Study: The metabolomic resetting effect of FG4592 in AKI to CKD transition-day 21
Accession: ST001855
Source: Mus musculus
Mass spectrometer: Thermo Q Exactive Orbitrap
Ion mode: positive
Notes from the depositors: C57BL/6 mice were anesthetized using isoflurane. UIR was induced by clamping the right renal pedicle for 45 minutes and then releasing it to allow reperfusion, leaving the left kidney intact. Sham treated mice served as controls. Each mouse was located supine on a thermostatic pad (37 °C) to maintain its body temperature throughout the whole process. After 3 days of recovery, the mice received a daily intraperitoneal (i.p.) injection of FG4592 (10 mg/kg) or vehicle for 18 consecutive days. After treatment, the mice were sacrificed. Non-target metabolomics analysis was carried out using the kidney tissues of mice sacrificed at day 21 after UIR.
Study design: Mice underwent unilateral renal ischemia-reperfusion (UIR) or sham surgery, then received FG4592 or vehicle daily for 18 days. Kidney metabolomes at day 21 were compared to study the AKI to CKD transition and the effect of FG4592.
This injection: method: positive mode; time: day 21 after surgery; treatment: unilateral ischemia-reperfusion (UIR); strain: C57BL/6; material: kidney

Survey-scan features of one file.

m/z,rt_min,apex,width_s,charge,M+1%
185.1,1.35,9.2e5,7,-,-
634.9,1.35,8.5e5,8,-,-
352.0,1.35,7.2e5,6,1,38
328.9,1.35,6.8e5,6,-,-
109.0,1.35,4.6e5,8,-,-
312.9,1.35,4.4e5,6,-,-
212.1,1.35,4.3e5,9,-,-
245.0,1.35,4.1e5,6,-,-
429.2,1.35,3.0e5,13,-,-
337.1,1.35,2.3e5,6,-,-
235.1,1.37,3.8e6,5,-,-
124.9,1.37,3.7e6,6,-,-
342.9,1.37,3.4e6,4,-,-
546.8,1.37,3.4e6,4,-,-
213.1,1.37,3.2e6,4,1,8
494.9,1.37,2.4e6,8,-,-
206.9,1.37,1.8e6,5,-,-
290.8,1.37,1.6e6,4,-,-
426.8,1.37,1.6e6,8,-,-
562.8,1.37,1.5e6,4,-,-
188.1,1.37,1.1e6,8,-,-
371.0,1.37,9.1e5,8,-,-
344.9,1.37,7.9e5,4,-,-
232.0,1.37,6.5e5,6,-,-
218.0,1.37,6.3e5,5,-,-
368.0,1.37,5.0e5,6,-,-
360.9,1.37,2.2e5,7,-,-
420.0,1.37,2.0e5,10,-,-
178.1,1.39,3.1e6,8,-,-
186.0,1.39,2.8e6,4,-,-
170.1,1.39,2.7e6,4,-,-
124.1,1.39,2.3e6,7,-,-
202.0,1.39,2.2e6,7,-,-
216.0,1.39,1.5e6,8,-,-
163.1,1.39,1.3e6,9,-,-
246.1,1.39,8.6e5,6,-,-
153.1,1.39,6.1e5,5,-,-
168.0,1.39,4.6e5,9,-,-
347.1,1.39,4.3e5,9,-,-
170.1,1.42,3.5e6,6,-,-
170.0,1.42,3.0e6,9,-,-
309.2,1.42,2.8e6,6,-,-
103.1,1.42,2.7e6,5,-,-
323.1,1.42,2.7e6,3,-,-
185.0,1.42,2.5e6,4,-,-
267.0,1.42,2.5e6,3,-,-
389.1,1.42,2.0e6,3,-,-
325.1,1.42,1.8e6,6,-,-
403.1,1.42,1.8e6,3,-,-
219.1,1.42,1.5e6,6,-,-
331.1,1.42,1.5e6,6,-,-
160.1,1.42,1.5e6,8,-,-
285.1,1.42,1.5e6,6,-,-
414.0,1.42,1.4e6,5,-,-
392.0,1.42,1.3e6,3,-,-
243.0,1.42,1.2e6,6,-,-
243.1,1.42,1.2e6,7,-,-
162.1,1.42,1.1e6,5,-,-
279.0,1.42,9.6e5,7,-,-
110.1,1.42,8.4e5,15,-,-
276.0,1.42,8.1e5,6,-,-
201.1,1.42,7.0e5,5,-,-
135.0,1.43,4.0e6,5,-,-
231.1,1.43,3.8e6,5,1,19
202.1,1.43,3.5e6,3,-,-
263.2,1.43,3.5e6,5,-,-
164.0,1.43,3.4e6,5,-,-
201.1,1.43,3.3e6,5,-,-
376.1,1.43,2.5e6,3,-,-
304.1,1.43,2.5e6,5,1,34
517.1,1.43,2.5e6,7,-,-
523.0,1.43,2.2e6,5,-,-
101.1,1.43,2.0e6,5,-,-
173.1,1.43,1.6e6,7,-,-
465.0,1.43,1.5e6,9,-,-
481.1,1.43,1.4e6,6,-,-
107.1,1.43,1.4e6,3,-,-
101.1,1.43,1.3e6,3,-,-
87.1,1.43,1.2e6,6,-,-
389.1,1.43,9.5e5,6,-,-
767.1,1.43,8.5e5,6,-,-
400.0,1.43,4.5e5,5,-,-
417.1,1.43,2.2e5,8,-,-
135.1,1.45,3.1e6,4,-,-
221.1,1.45,1.9e6,9,-,-
234.1,1.45,1.8e6,4,-,-
245.1,1.45,1.8e6,3,-,-
123.1,1.45,1.2e6,6,-,-
172.1,1.45,1.2e6,7,-,-
307.2,1.45,9.7e5,7,-,-
184.1,1.45,9.2e5,7,-,-
277.1,1.45,9.2e5,4,-,-
125.0,1.45,8.4e5,10,-,-
309.1,1.45,6.6e5,16,-,-
290.1,1.45,5.8e5,4,-,-
392.2,1.45,4.0e5,8,-,-
290.1,1.45,2.5e5,7,-,-
273.1,1.47,2.6e6,4,-,-
296.1,1.47,2.2e6,8,1,11
310.1,1.47,2.2e6,7,-,-
